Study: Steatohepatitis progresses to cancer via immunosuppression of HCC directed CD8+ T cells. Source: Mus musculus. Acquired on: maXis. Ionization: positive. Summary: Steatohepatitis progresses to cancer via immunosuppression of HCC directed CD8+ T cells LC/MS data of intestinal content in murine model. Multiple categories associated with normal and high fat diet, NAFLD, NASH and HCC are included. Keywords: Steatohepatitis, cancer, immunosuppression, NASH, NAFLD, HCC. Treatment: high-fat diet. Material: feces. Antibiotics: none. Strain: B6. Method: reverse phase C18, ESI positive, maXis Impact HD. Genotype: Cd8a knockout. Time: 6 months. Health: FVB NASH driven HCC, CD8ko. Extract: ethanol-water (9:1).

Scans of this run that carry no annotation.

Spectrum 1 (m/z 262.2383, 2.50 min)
(82.027,60);
(85.014,57);
(85.067,57);
(86.097,114);
(102.037,65);
(103.042,70);
(110.064,78);
(116.069,67);
(132.103,67);
(134.064,60);
(135.114,62);
(144.082,60);
(147.113,75);
(169.135,65);
(172.080,60);
(187.089,65);
(207.063,67);
(215.122,83);
(216.113,62);
(220.217,83);
(229.798,86);
(229.941,65);
(239.049,67);
(244.051,65);
(245.226,78);
(252.120,70);
(255.133,83);
(262.238,1000)

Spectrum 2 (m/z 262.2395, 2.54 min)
(85.011,89);
(100.086,86);
(102.038,48);
(112.089,71);
(120.080,134);
(132.101,71);
(135.081,77);
(136.076,95);
(144.077,60);
(167.101,65);
(182.125,83);
(186.996,77);
(196.102,57);
(208.137,57);
(213.047,65);
(223.147,33);
(230.137,74);
(233.052,60);
(233.130,60);
(239.053,65);
(243.035,60);
(252.062,33);
(259.125,65);
(262.241,1000)

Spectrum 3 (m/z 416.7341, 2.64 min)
(86.097,753);
(127.086,194);
(147.113,127);
(159.087,166);
(159.108,201);
(166.091,130);
(170.127,130);
(186.125,275);
(187.107,282);
(201.089,151);
(215.137,130);
(228.134,236);
(229.157,271);
(257.162,148);
(264.133,134);
(276.180,148);
(285.158,166);
(288.120,264);
(302.152,190);
(321.161,141);
(334.203,180);
(396.251,141);
(401.227,137);
(407.238,134);
(407.730,197);
(414.224,130);
(415.218,130);
(416.736,1000)

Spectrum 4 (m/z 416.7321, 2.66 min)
(84.045,164);
(86.099,224);
(102.059,112);
(120.085,105);
(138.080,112);
(150.039,109);
(171.111,112);
(187.108,266);
(188.136,109);
(214.121,217);
(215.137,112);
(227.129,194);
(241.120,138);
(244.113,132);
(255.142,112);
(262.107,128);
(270.177,151);
(275.162,109);
(285.092,109);
(301.124,109);
(311.154,155);
(315.070,135);
(316.168,132);
(377.161,112);
(387.179,145);
(396.201,148);
(414.245,138);
(416.734,1000)

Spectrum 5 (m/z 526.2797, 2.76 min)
(85.029,385);
(86.095,426);
(99.045,394);
(116.068,377);
(129.054,557);
(129.102,500);
(132.103,377);
(207.115,722);
(213.130,615);
(235.108,394);
(259.112,295);
(263.120,500);
(285.168,557);
(291.133,681);
(366.203,656);
(367.209,336);
(370.099,328);
(418.200,295);
(421.225,295);
(422.234,1000);
(423.235,516);
(467.249,402);
(489.343,320);
(512.257,402);
(515.758,361);
(523.235,295);
(524.257,303);
(524.749,377)

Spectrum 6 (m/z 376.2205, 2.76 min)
(86.097,153);
(120.085,242);
(132.081,123);
(146.063,131);
(166.047,343);
(166.089,138);
(184.980,127);
(202.131,175);
(215.142,201);
(217.143,160);
(220.120,127);
(220.156,123);
(233.130,175);
(243.130,160);
(244.140,153);
(261.158,131);
(279.139,160);
(279.165,269);
(303.194,127);
(307.735,142);
(318.099,157);
(335.173,201);
(339.207,306);
(340.190,183);
(348.659,157);
(366.705,127);
(374.250,131);
(376.218,1000)

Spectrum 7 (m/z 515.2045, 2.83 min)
(86.096,86);
(104.054,106);
(128.076,124);
(156.077,473);
(158.083,67);
(159.093,224);
(187.109,100);
(199.082,69);
(209.097,75);
(211.152,84);
(213.166,63);
(215.139,75);
(217.116,163);
(218.128,104);
(222.118,90);
(225.025,67);
(229.102,80);
(230.098,82);
(245.034,61);
(269.111,63);
(325.138,75);
(505.207,76);
(512.251,122);
(512.676,65);
(513.253,92);
(513.375,73);
(513.586,63);
(515.208,1000)

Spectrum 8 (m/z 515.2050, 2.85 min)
(104.051,141);
(110.075,157);
(116.067,171);
(133.098,164);
(155.082,124);
(156.074,304);
(159.087,194);
(170.057,124);
(187.109,237);
(201.099,348);
(207.144,117);
(213.123,224);
(215.140,177);
(217.131,301);
(229.092,217);
(229.163,161);
(250.121,137);
(257.156,141);
(293.211,110);
(350.095,114);
(355.686,114);
(420.303,124);
(458.227,127);
(463.237,114);
(487.239,120);
(512.254,134);
(513.301,194);
(515.207,1000)

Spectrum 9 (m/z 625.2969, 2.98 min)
(116.072,167);
(120.081,495);
(139.110,110);
(143.034,110);
(177.109,110);
(187.110,482);
(207.113,227);
(217.100,177);
(229.157,201);
(240.129,120);
(260.111,161);
(268.983,110);
(319.162,120);
(340.143,141);
(347.210,134);
(397.686,110);
(411.196,151);
(412.197,154);
(440.189,164);
(517.544,110);
(543.234,124);
(558.005,130);
(562.230,110);
(584.820,124);
(612.598,117);
(622.025,378);
(622.320,164);
(625.296,1000)

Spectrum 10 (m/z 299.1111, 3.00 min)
(86.099,12);
(116.067,11);
(123.125,16);
(131.115,11);
(134.974,13);
(147.080,12);
(154.122,60);
(165.078,12);
(165.129,23);
(167.024,13);
(182.120,217);
(183.120,24);
(195.033,15);
(195.065,59);
(204.227,14);
(205.122,14);
(213.048,17);
(213.073,67);
(219.079,13);
(239.093,14);
(243.137,12);
(246.106,12);
(256.038,12);
(270.131,23);
(279.145,12);
(283.151,12);
(297.157,13);
(299.111,1000)

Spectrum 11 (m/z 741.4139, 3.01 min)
(155.082,89);
(157.078,93);
(171.065,59);
(194.081,81);
(211.146,73);
(215.139,73);
(228.135,256);
(237.164,75);
(243.136,160);
(255.823,77);
(284.124,312);
(302.137,83);
(305.203,63);
(317.146,81);
(318.147,67);
(331.235,71);
(372.158,67);
(397.205,199);
(415.217,980);
(416.227,177);
(417.234,81);
(501.267,83);
(557.150,67);
(578.781,75);
(610.321,73);
(739.416,73);
(739.462,61);
(741.414,1000)

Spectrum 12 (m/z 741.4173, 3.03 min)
(116.071,78);
(155.084,156);
(156.859,65);
(183.120,139);
(200.138,58);
(213.122,73);
(228.134,192);
(229.136,170);
(231.133,88);
(256.123,58);
(284.122,85);
(284.158,60);
(300.164,63);
(310.068,58);
(310.194,58);
(327.208,68);
(339.209,66);
(414.178,58);
(415.222,619);
(416.230,126);
(508.207,58);
(514.295,68);
(662.351,85);
(722.072,61);
(730.739,73);
(738.925,65);
(739.463,66);
(741.411,1000)

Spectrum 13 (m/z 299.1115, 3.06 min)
(85.029,60);
(86.096,53);
(99.978,62);
(145.100,67);
(154.125,87);
(155.126,53);
(165.026,69);
(182.123,78);
(185.159,62);
(187.043,57);
(195.068,53);
(199.995,74);
(219.115,83);
(223.821,80);
(227.156,69);
(243.080,99);
(244.124,64);
(247.080,57);
(253.039,85);
(257.118,62);
(273.127,85);
(280.065,57);
(280.209,110);
(281.145,55);
(283.171,55);
(284.166,51);
(297.113,53);
(299.110,1000)

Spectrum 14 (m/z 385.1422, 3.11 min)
(86.097,42);
(116.072,78);
(120.083,75);
(124.076,129);
(180.103,891);
(181.106,115);
(245.131,58);
(273.121,82);
(303.171,1000);
(304.174,169)

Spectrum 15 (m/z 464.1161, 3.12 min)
(91.056,117);
(125.111,121);
(136.077,143);
(177.103,160);
(183.151,160);
(195.116,130);
(208.097,104);
(229.155,176);
(236.062,234);
(237.067,176);
(254.070,270);
(265.168,137);
(341.112,130);
(348.196,169);
(349.197,124);
(359.125,195);
(370.154,111);
(377.138,1000);
(387.060,111);
(441.099,466);
(442.099,127);
(447.246,111);
(448.137,156);
(451.743,117);
(461.230,121);
(461.276,121);
(462.247,121);
(462.271,117)

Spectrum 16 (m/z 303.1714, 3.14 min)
(86.092,116);
(96.084,124);
(104.055,116);
(121.086,84);
(124.079,253);
(124.992,120);
(145.100,84);
(148.071,89);
(156.070,89);
(159.114,102);
(165.008,196);
(177.182,84);
(179.018,111);
(180.104,1000);
(181.107,124);
(188.073,169);
(199.126,147);
(205.044,107);
(206.067,89);
(211.142,89);
(213.169,120);
(224.101,142);
(229.137,93);
(235.056,98);
(263.038,151);
(275.139,98);
(289.066,124);
(301.228,124)

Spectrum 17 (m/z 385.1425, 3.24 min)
(86.097,90);
(98.060,45);
(116.073,48);
(121.090,55);
(124.076,94);
(162.092,42);
(180.102,992);
(181.103,49);
(215.141,50);
(245.129,47);
(260.062,47);
(303.170,1000);
(304.174,235);
(305.190,133);
(337.858,43);
(383.128,73)

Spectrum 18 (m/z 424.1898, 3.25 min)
(116.072,186);
(122.075,275);
(126.056,239);
(154.139,269);
(156.099,198);
(168.143,209);
(174.100,245);
(179.098,437);
(180.103,976);
(182.076,192);
(209.115,221);
(219.154,192);
(234.105,192);
(235.163,204);
(237.143,359);
(262.080,198);
(303.174,1000);
(304.178,347);
(324.197,239);
(327.131,599);
(330.158,233);
(356.658,281);
(369.245,209);
(379.157,192);
(387.256,341);
(405.258,299);
(415.133,275);
(422.286,215)

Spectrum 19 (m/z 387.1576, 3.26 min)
(116.072,83);
(120.081,52);
(126.094,61);
(180.103,1000);
(181.103,82);
(273.122,88);
(303.171,231);
(304.174,97);
(305.185,287);
(306.188,90)

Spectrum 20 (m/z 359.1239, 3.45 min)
(92.016,106);
(106.064,166);
(116.073,109);
(128.055,106);
(129.070,118);
(135.120,91);
(141.067,112);
(160.043,1000);
(161.048,239);
(171.054,112);
(173.071,109);
(177.139,139);
(180.104,97);
(190.100,109);
(191.077,205);
(194.094,124);
(213.066,94);
(217.811,100);
(222.088,100);
(248.210,94);
(259.075,163);
(265.248,172);
(269.108,136);
(273.164,103);
(324.135,181);
(333.097,287);
(334.098,97);
(343.104,124)

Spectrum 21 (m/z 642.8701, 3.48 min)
(136.076,26);
(175.120,39);
(181.096,29);
(183.149,28);
(185.097,24);
(211.140,23);
(212.106,40);
(213.116,41);
(231.101,23);
(255.142,47);
(278.111,29);
(279.103,38);
(294.176,24);
(295.138,54);
(333.187,23);
(336.186,30);
(348.727,35);
(374.206,32);
(409.212,42);
(426.235,36);
(537.331,25);
(617.353,23);
(633.861,23);
(634.356,28);
(634.866,27);
(639.281,23);
(641.327,39);
(642.871,1000)

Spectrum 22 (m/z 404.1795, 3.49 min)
(112.117,127);
(132.102,165);
(145.101,150);
(156.065,135);
(167.084,188);
(179.124,131);
(193.127,150);
(197.108,158);
(229.160,158);
(230.117,208);
(245.131,185);
(259.132,127);
(261.120,158);
(270.093,142);
(323.200,131);
(342.164,146);
(348.114,142);
(350.183,142);
(367.232,135);
(373.096,135);
(375.655,135);
(385.181,181);
(385.242,135);
(386.173,177);
(387.248,154);
(388.249,161);
(402.192,235);
(404.179,1000)

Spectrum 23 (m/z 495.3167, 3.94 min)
(117.076,47);
(126.022,105);
(127.098,41);
(177.129,48);
(178.059,43);
(184.072,172);
(185.166,41);
(190.089,94);
(197.136,61);
(201.124,67);
(201.166,55);
(213.124,1000);
(214.130,163);
(215.178,41);
(283.206,42);
(304.160,51);
(312.194,150);
(337.251,80);
(338.253,65);
(355.258,63);
(395.138,48);
(439.217,43);
(458.233,48);
(462.269,94);
(480.231,42);
(480.276,146);
(493.261,67);
(495.313,60)

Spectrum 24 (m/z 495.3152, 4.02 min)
(120.076,62);
(124.997,62);
(126.022,58);
(147.116,94);
(156.141,107);
(169.135,64);
(178.059,71);
(180.145,60);
(181.107,62);
(184.071,118);
(197.136,88);
(209.113,62);
(213.124,1000);
(253.198,62);
(269.188,71);
(284.204,58);
(312.193,208);
(337.250,105);
(342.987,66);
(384.189,67);
(435.289,62);
(462.267,174);
(475.129,75);
(477.269,67);
(480.278,110);
(493.228,64);
(493.285,88);
(493.347,64)

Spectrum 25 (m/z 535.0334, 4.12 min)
(133.097,113);
(161.134,161);
(188.073,167);
(199.144,118);
(225.166,95);
(278.987,97);
(293.959,200);
(301.978,144);
(302.991,387);
(319.995,118);
(337.246,197);
(347.979,95);
(348.975,543);
(376.123,126);
(379.127,97);
(409.204,105);
(429.227,115);
(447.230,97);
(448.242,108);
(460.316,115);
(465.259,118);
(483.264,113);
(501.336,272);
(509.250,149);
(511.251,174);
(532.272,100);
(533.312,113);
(535.030,1000)

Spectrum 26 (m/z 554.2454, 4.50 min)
(105.074,34);
(171.083,23);
(255.089,23);
(268.083,26);
(275.147,23);
(284.040,28);
(302.083,23);
(388.794,24);
(445.193,25);
(471.696,29);
(481.290,29);
(500.212,142);
(501.216,41);
(507.746,38);
(511.312,29);
(515.329,28);
(518.228,98);
(519.235,39);
(536.187,41);
(536.239,174);
(537.241,53);
(538.250,26);
(538.300,27);
(551.309,45);
(551.357,116);
(552.293,52);
(552.371,50);
(554.245,1000)

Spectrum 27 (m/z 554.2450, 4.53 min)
(113.913,37);
(133.040,44);
(152.110,43);
(163.884,44);
(184.123,53);
(193.968,47);
(199.181,38);
(225.142,50);
(277.165,38);
(346.183,41);
(498.201,38);
(500.223,133);
(518.220,150);
(518.742,41);
(519.245,73);
(530.754,42);
(535.268,43);
(536.239,87);
(537.239,73);
(538.224,83);
(548.237,43);
(550.377,41);
(551.251,46);
(551.358,140);
(551.397,61);
(552.304,46);
(552.376,91);
(554.247,1000)

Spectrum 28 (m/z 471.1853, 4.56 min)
(141.127,23);
(170.101,30);
(179.109,20);
(195.063,59);
(211.146,30);
(213.076,44);
(255.097,20);
(272.226,24);
(281.104,194);
(282.105,55);
(299.111,110);
(311.261,22);
(319.186,29);
(341.222,21);
(362.254,20);
(367.136,87);
(371.266,22);
(375.454,25);
(385.149,114);
(397.327,32);
(414.320,23);
(416.332,23);
(429.267,35);
(435.286,30);
(441.250,22);
(443.171,22);
(454.223,23);
(471.184,1000)

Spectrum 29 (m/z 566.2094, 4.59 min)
(145.102,50);
(409.210,127);
(427.213,208);
(428.222,69);
(445.226,705);
(446.230,175);
(463.240,201);
(525.186,121);
(526.188,50);
(543.194,1000);
(544.198,248);
(545.194,44);
(563.341,59);
(564.362,67)

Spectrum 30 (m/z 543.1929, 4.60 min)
(299.239,91);
(316.714,88);
(317.221,85);
(332.171,88);
(339.987,91);
(371.262,224);
(397.178,102);
(402.225,102);
(410.205,91);
(427.213,346);
(428.218,108);
(443.193,263);
(444.150,91);
(444.187,96);
(445.225,583);
(460.370,99);
(463.220,96);
(464.233,164);
(498.493,289);
(499.016,105);
(499.074,91);
(518.994,102);
(520.290,110);
(525.186,249);
(528.755,122);
(540.362,181);
(541.318,113);
(543.196,1000)

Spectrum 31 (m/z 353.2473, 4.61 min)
(107.084,444);
(109.100,616);
(119.088,354);
(127.079,343);
(133.101,1000);
(143.083,576);
(147.116,990);
(157.095,384);
(159.116,475);
(161.133,444);
(173.136,323);
(175.151,343);
(180.102,748);
(197.152,475);
(203.082,394);
(210.133,303);
(213.171,384);
(222.106,303);
(225.177,343);
(229.157,424);
(236.092,313);
(293.196,313);
(318.230,323);
(329.132,374);
(337.238,495);
(351.212,970);
(351.231,687);
(351.290,313)

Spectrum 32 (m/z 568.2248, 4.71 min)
(355.268,57);
(356.259,41);
(393.209,209);
(394.213,44);
(411.221,665);
(412.224,120);
(429.231,300);
(430.231,77);
(447.239,253);
(465.253,107);
(491.176,98);
(509.183,85);
(510.197,47);
(527.199,910);
(528.196,165);
(543.191,74);
(545.133,45);
(545.206,1000);
(546.212,205);
(547.205,122);
(548.217,47)

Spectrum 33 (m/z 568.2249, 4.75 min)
(393.215,121);
(411.222,270);
(412.223,83);
(429.234,187);
(430.237,54);
(447.241,181);
(448.246,75);
(465.255,87);
(491.176,46);
(509.187,99);
(510.193,45);
(527.198,608);
(528.205,71);
(529.201,49);
(545.208,1000);
(546.210,122);
(547.217,68)

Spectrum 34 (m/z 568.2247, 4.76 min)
(355.270,40);
(373.259,44);
(393.210,201);
(394.216,53);
(411.223,473);
(412.227,155);
(429.233,347);
(430.239,93);
(447.242,289);
(448.248,115);
(465.255,76);
(469.295,43);
(487.298,50);
(491.175,57);
(509.191,144);
(510.189,47);
(527.198,556);
(528.205,191);
(529.198,82);
(543.201,57);
(545.209,1000);
(546.211,239);
(547.203,95);
(548.213,46)

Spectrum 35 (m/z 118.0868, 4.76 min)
(100.076,118);
(116.069,93);
(118.086,1000)

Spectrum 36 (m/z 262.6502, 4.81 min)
(92.077,226);
(95.084,122);
(145.106,127);
(147.067,217);
(161.078,190);
(168.065,167);
(169.073,177);
(170.082,113);
(173.131,167);
(175.028,217);
(177.087,177);
(198.038,127);
(200.158,149);
(201.169,163);
(215.123,412);
(215.179,167);
(223.113,299);
(224.126,357);
(224.149,204);
(225.120,181);
(233.134,1000);
(242.139,842);
(253.091,163);
(253.838,136);
(253.866,190);
(254.147,281);
(257.130,127);
(261.127,167)

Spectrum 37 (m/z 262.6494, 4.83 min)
(118.074,330);
(123.045,319);
(131.079,330);
(159.104,287);
(163.066,383);
(165.092,415);
(169.036,309);
(172.080,468);
(186.089,340);
(200.115,319);
(206.117,372);
(214.111,351);
(215.114,681);
(217.073,500);
(223.067,362);
(224.127,479);
(228.076,340);
(229.194,330);
(231.123,330);
(233.130,873);
(237.200,351);
(241.117,362);
(241.136,426);
(242.134,1000);
(243.137,479);
(254.206,309);
(259.141,351);
(260.092,340)

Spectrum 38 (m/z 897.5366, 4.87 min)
(229.150,43);
(247.166,46);
(273.184,51);
(353.248,98);
(355.220,54);
(355.265,680);
(356.268,160);
(371.262,62);
(373.276,1000);
(374.276,353);
(389.278,43);
(391.284,147);
(407.283,71);
(797.551,42);
(799.576,209);
(800.565,99);
(801.578,50)

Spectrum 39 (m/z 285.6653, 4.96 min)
(91.055,85);
(105.067,83);
(131.085,87);
(153.078,85);
(159.119,129);
(160.125,85);
(176.096,95);
(187.049,83);
(187.095,111);
(191.109,132);
(197.104,85);
(200.116,121);
(206.113,291);
(215.121,524);
(224.127,750);
(233.130,627);
(236.144,87);
(242.134,567);
(245.136,85);
(251.141,992);
(252.147,141);
(254.142,150);
(260.146,1000);
(261.154,276);
(263.125,85);
(263.154,172);
(269.111,90);
(272.157,562)

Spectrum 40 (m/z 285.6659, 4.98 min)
(95.085,123);
(121.105,76);
(123.119,71);
(145.104,72);
(147.117,101);
(179.088,71);
(181.104,72);
(187.106,93);
(189.049,95);
(191.101,77);
(201.115,95);
(206.115,226);
(215.120,725);
(216.120,72);
(218.123,84);
(224.127,1000);
(225.122,79);
(233.131,614);
(236.131,73);
(242.136,660);
(251.140,408);
(253.109,84);
(254.147,210);
(260.146,690);
(263.153,93);
(269.105,95);
(271.124,84);
(272.155,453)

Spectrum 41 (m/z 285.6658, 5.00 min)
(83.086,86);
(119.086,80);
(139.011,86);
(157.017,111);
(159.119,146);
(163.070,95);
(183.035,74);
(191.109,172);
(193.038,74);
(203.057,114);
(206.113,206);
(207.114,84);
(211.148,86);
(215.120,712);
(218.128,73);
(224.125,1000);
(225.131,109);
(233.131,553);
(242.138,354);
(251.142,632);
(252.145,87);
(255.091,105);
(260.151,742);
(262.869,83);
(263.149,231);
(271.124,80);
(272.156,588);
(274.157,174)

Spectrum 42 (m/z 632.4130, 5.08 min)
(123.116,51);
(159.119,75);
(161.136,62);
(189.132,51);
(213.164,54);
(319.239,63);
(337.252,86);
(355.262,881);
(356.269,227);
(373.273,534);
(374.274,92);
(411.228,185);
(427.218,72);
(429.232,281);
(430.230,122);
(431.245,53);
(445.226,87);
(447.243,599);
(448.243,118);
(463.241,54);
(465.253,536);
(466.254,102);
(481.251,148);
(482.245,55);
(483.263,112);
(614.912,56);
(630.374,53);
(632.413,1000)

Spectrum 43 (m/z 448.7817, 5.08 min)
(147.115,124);
(157.107,105);
(159.119,306);
(319.244,110);
(337.249,203);
(355.263,432);
(373.276,458);
(392.252,168);
(393.267,116);
(400.247,162);
(401.250,195);
(410.258,337);
(410.760,107);
(411.218,211);
(413.311,110);
(419.257,120);
(427.267,245);
(427.762,107);
(428.263,148);
(429.229,452);
(430.234,187);
(431.319,138);
(436.269,138);
(437.271,276);
(437.778,278);
(438.279,162);
(445.224,365);
(447.242,1000)

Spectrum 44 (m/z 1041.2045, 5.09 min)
(337.249,110);
(355.264,880);
(356.268,224);
(373.275,723);
(374.278,142);
(411.221,125);
(429.229,160);
(447.240,292);
(463.236,127);
(465.253,363);
(466.259,100);
(631.404,129);
(632.414,532);
(632.915,572);
(633.421,235);
(819.513,132);
(835.544,476);
(836.053,510);
(836.558,1000);
(837.057,882);
(837.559,547);
(838.064,247);
(838.545,90);
(838.559,91);
(853.510,200);
(854.508,100);
(855.531,166);
(856.530,113)

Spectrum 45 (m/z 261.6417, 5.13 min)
(121.101,83);
(169.095,95);
(172.127,137);
(182.095,174);
(184.062,149);
(187.774,141);
(191.101,125);
(193.091,104);
(197.136,91);
(200.111,257);
(214.090,87);
(214.119,145);
(215.142,87);
(217.078,95);
(219.115,133);
(222.862,141);
(223.117,664);
(225.130,141);
(232.123,805);
(241.130,1000);
(243.111,100);
(244.114,104);
(244.175,120);
(249.796,108);
(250.133,867);
(259.095,87);
(259.141,129);
(260.119,133)

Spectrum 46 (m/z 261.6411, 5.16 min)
(81.070,97);
(91.054,74);
(95.085,68);
(115.054,80);
(139.014,114);
(144.084,62);
(153.023,54);
(178.075,91);
(182.097,74);
(184.096,57);
(185.085,94);
(195.115,162);
(196.100,105);
(200.107,71);
(207.034,54);
(213.104,54);
(214.103,85);
(217.067,60);
(218.094,68);
(232.121,435);
(233.188,74);
(241.071,62);
(241.130,1000);
(241.282,105);
(250.134,312);
(251.114,80);
(251.284,60);
(253.200,125)

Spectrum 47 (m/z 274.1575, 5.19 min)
(147.117,205);
(150.969,154);
(170.089,186);
(171.048,167);
(184.048,179);
(187.087,160);
(195.096,154);
(198.112,231);
(198.136,167);
(200.112,160);
(206.116,647);
(211.123,397);
(215.119,551);
(224.126,1000);
(225.125,167);
(226.099,218);
(229.161,160);
(233.134,410);
(241.130,167);
(242.136,513);
(251.143,314);
(253.086,212);
(254.146,423);
(255.206,167);
(262.859,192);
(265.110,179);
(267.172,212);
(272.156,827)

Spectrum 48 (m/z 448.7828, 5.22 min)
(159.115,87);
(160.117,66);
(195.143,119);
(249.180,62);
(253.191,65);
(255.212,78);
(333.195,63);
(355.264,206);
(373.267,62);
(401.262,62);
(409.257,77);
(411.224,68);
(418.236,80);
(419.254,66);
(427.260,108);
(427.767,61);
(428.271,196);
(429.236,195);
(429.296,66);
(430.237,189);
(436.249,111);
(436.761,169);
(437.276,419);
(437.775,290);
(438.274,93);
(446.278,1000);
(446.784,273);
(447.242,792)

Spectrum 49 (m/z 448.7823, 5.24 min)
(118.072,96);
(143.085,96);
(145.101,86);
(147.116,210);
(159.117,176);
(161.127,98);
(181.103,80);
(193.120,126);
(355.265,419);
(356.267,83);
(373.272,110);
(391.283,92);
(409.197,80);
(410.255,98);
(418.257,108);
(419.266,74);
(427.261,225);
(427.765,74);
(428.274,80);
(429.236,240);
(430.239,140);
(436.260,284);
(437.279,332);
(437.776,117);
(438.281,78);
(446.279,1000);
(446.775,372);
(447.240,898)

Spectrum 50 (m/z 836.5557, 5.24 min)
(355.264,79);
(389.267,56);
(429.258,202);
(431.277,1000);
(432.281,186);
(447.243,123);
(632.413,419);
(632.916,358);
(633.418,145);
(633.918,49);
(836.557,76)

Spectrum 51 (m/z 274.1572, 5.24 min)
(113.965,261);
(116.991,143);
(121.102,200);
(169.074,226);
(180.083,183);
(182.077,139);
(183.083,174);
(192.095,135);
(195.139,152);
(201.121,178);
(206.070,148);
(206.104,139);
(215.120,1000);
(222.099,122);
(224.125,813);
(226.122,161);
(227.115,139);
(233.133,526);
(242.136,561);
(251.141,265);
(254.143,135);
(255.177,143);
(260.147,317);
(263.151,774);
(265.257,161);
(270.753,278);
(271.171,139);
(272.156,552)
